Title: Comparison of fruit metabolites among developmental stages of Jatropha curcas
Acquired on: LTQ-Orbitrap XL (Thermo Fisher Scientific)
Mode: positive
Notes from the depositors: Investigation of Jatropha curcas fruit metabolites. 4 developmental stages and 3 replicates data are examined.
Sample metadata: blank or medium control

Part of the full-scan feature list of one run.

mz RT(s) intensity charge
211.169 875 1.9e4 -
227.200 875 1.5e4 -
221.024 875 1.5e4 -
159.113 875 1.4e4 -
415.699 877 6.3e4 -
577.490 877 1.8e4 -
239.200 877 1.5e4 -
826.911 879 2.6e4 -
411.203 879 2.3e4 -
235.185 881 8.1e4 -
235.174 881 7.3e4 -
235.169 881 3.6e4 -
158.000 881 3.5e4 -
810.446 881 2.4e4 -
376.048 881 2.3e4 -
110.009 881 2.0e4 -
609.265 881 2.0e4 -
810.379 881 1.8e4 -
609.303 881 1.7e4 -
103.088 881 1.7e4 -
1081.219 881 1.7e4 -
235.191 883 2.9e4 -
541.950 883 2.2e4 -
352.339 883 1.5e4 -
188.752 883 1.4e4 -
577.232 886 2.0e4 -
577.399 886 1.6e4 -
577.326 886 1.6e4 -
832.908 886 1.6e4 -
212.149 888 5.4e4 -
549.265 888 2.2e4 -
809.909 888 1.6e4 -
226.165 890 3.0e4 -
242.035 890 1.7e4 -
198.001 890 1.5e4 -
191.049 892 1.7e4 -
184.112 892 1.5e4 -
268.061 892 1.4e4 -
118.086 894 1.5e4 -
235.169 896 3.0e4 -
